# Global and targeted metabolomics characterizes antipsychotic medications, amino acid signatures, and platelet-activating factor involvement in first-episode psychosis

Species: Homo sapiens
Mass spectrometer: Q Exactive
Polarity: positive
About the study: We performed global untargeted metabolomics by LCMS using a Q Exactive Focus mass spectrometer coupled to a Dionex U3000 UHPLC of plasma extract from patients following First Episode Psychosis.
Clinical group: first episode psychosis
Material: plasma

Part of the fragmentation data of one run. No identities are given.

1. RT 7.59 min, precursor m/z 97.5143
M/Z	Relative
90.9477	6
72.9372	13
56.9651	100
55.9347	17

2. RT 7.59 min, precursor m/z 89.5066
M/Z	Relative
76.6102	4
72.9372	38
58.6699	3
56.9651	100
55.9347	42

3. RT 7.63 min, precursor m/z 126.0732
M/Z	Relative
120.9807	16
102.9702	28
93.0367	14
84.9596	62
71.9519	13
56.9651	100

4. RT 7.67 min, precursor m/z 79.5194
M/Z	Relative
63.9980	5
62.2213	4
60.7262	4
56.9650	100
53.0391	5
53.0025	33

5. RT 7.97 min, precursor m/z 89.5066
M/Z	Relative
72.9372	29
71.5290	4
56.9651	100
55.9347	45
50.7552	3

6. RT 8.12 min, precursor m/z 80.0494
M/Z	Relative
80.0495	31
57.0607	4
56.9651	100
53.0025	37

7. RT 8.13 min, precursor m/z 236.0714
M/Z	Relative
236.0727	7
231.9956	33
102.8823	5
91.9253	12
91.9197	11
87.9333	5
75.0152	6
73.9912	6
56.9651	100
55.9348	9

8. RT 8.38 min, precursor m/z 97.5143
M/Z	Relative
90.9478	8
72.9371	18
56.9651	100
55.9346	19

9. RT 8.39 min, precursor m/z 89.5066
M/Z	Relative
73.9392	6
72.9371	63
56.9651	100
55.9347	83

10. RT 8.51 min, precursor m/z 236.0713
M/Z	Relative
236.0721	7
231.9946	27
118.0351	4
84.0679	4
74.9752	6
73.9913	10
56.9651	100
55.9347	5

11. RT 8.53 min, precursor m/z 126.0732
M/Z	Relative
120.9809	15
102.9702	21
93.0367	4
84.9597	64
71.9519	13
56.9651	100

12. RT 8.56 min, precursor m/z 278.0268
M/Z	Relative
273.0218	6
255.0111	12
251.0081	4
250.0056	55
236.0714	12
232.9987	4
231.9949	54
213.9836	4
74.9754	5
73.9914	4
56.9651	100

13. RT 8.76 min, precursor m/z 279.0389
M/Z	Relative
279.0396	9
250.0062	41
233.9886	4
231.9943	37
208.0408	5
187.0257	5
149.0243	6
98.1038	4
73.9914	5
56.9651	100

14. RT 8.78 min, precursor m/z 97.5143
M/Z	Relative
90.9477	3
72.9372	14
56.9651	100
55.9347	18

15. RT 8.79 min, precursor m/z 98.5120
M/Z	Relative
96.9805	7
90.9479	9
72.9370	13
56.9651	100
55.9347	28

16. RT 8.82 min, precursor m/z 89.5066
M/Z	Relative
84.0114	6
72.9372	81
57.9350	6
56.9651	100
55.9347	95

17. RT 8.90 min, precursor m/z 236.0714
M/Z	Relative
236.0708	6
231.9948	28
202.9949	3
91.9217	5
73.9914	12
56.9651	100
55.9347	5

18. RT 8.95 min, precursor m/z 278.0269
M/Z	Relative
273.0222	6
255.0109	12
251.0088	4
250.0057	59
236.0714	14
232.9978	4
231.9952	51
213.9833	4
74.9754	5
73.9913	5
56.9651	100

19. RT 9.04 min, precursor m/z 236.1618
M/Z	Relative
236.1617	31
231.9954	37
196.1703	5
73.9913	8
56.9651	100

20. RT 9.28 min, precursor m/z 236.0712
M/Z	Relative
236.0710	8
231.9946	30
196.1694	6
91.9244	11
73.9914	9
71.9063	4
67.9270	4
57.0700	6
56.9651	100
55.9347	8

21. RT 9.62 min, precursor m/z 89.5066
M/Z	Relative
72.9370	56
57.9351	5
56.9651	100
55.9347	77

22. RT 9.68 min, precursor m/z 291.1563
M/Z	Relative
291.1567	100
190.9410	4
81.1935	3
56.9651	4

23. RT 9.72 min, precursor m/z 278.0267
M/Z	Relative
273.0215	5
255.0111	10
251.0085	4
250.0056	55
237.0743	3
236.0713	13
232.9984	3
231.9951	55
213.9840	4
92.0018	3
74.9754	5
73.9913	4
56.9651	100

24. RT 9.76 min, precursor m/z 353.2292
M/Z	Relative
353.2296	100
287.9121	6
184.0732	32
62.9293	5
53.0342	4

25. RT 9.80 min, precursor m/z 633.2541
M/Z	Relative
633.2525	100
445.8695	7
429.1630	11
427.1503	15
317.1063	7
299.1384	89
255.1113	8
225.1009	11
211.1230	13
211.0847	10
197.1070	13
196.0997	9
189.1692	8
62.9044	7

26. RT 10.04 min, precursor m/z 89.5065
M/Z	Relative
72.9371	82
67.9752	5
57.9351	11
56.9651	79
55.9347	100

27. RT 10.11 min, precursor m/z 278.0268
M/Z	Relative
273.0229	3
255.0100	5
250.0058	48
236.0711	11
231.9949	46
91.9258	3
73.9914	5
56.9651	100

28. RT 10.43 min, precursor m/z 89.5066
M/Z	Relative
75.0574	4
72.9371	71
71.0359	5
56.9651	82
55.9347	100
53.9595	4
51.9315	4

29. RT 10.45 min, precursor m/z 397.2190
M/Z	Relative
397.2197	100
287.8820	6
272.1309	5
266.7082	5
211.1037	4
184.0731	21
124.9995	5
56.9652	5

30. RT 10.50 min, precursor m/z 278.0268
M/Z	Relative
273.0224	5
255.0116	9
250.0295	4
250.0058	55
236.0714	12
231.9947	45
213.9848	4
73.9914	4
56.9651	100

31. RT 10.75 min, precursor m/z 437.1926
M/Z	Relative
437.1930	100
433.1205	7
364.2323	7
299.7108	7
235.9376	7
100.0860	7
86.0964	6
56.9651	12

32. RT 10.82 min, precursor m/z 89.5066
M/Z	Relative
81.9637	6
72.9371	93
57.9351	8
56.9651	84
55.9347	100

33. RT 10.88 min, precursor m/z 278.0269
M/Z	Relative
273.0210	6
255.0106	11
251.0094	4
250.0056	58
236.0714	14
231.9950	53
213.9829	4
74.9753	5
73.9914	5
57.0702	4
56.9651	100

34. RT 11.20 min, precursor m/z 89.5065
M/Z	Relative
80.9749	5
72.9371	65
57.9350	5
56.9651	86
55.9347	100

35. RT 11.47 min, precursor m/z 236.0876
M/Z	Relative
231.9943	45
196.1690	7
135.0808	4
126.8719	4
121.0045	3
107.0856	6
73.9915	13
57.0701	3
56.9651	100
55.0547	4
51.0233	3

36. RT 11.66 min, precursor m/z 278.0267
M/Z	Relative
273.0212	6
255.0108	13
251.0087	3
250.0056	53
237.0745	3
236.0715	15
231.9949	48
213.9835	4
74.9754	5
73.9914	4
56.9651	100

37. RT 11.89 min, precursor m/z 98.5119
M/Z	Relative
91.9249	37
72.9371	11
56.9651	100
55.9347	9

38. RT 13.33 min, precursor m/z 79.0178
M/Z	Relative
79.0213	31
72.9369	6
69.2419	5
63.9979	31
61.0108	7
57.0788	5
56.9651	11
53.0389	7
53.0026	100
52.0267	7

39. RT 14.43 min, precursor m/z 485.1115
M/Z	Relative
485.1135	100
467.3732	10
271.0334	6
117.0201	7
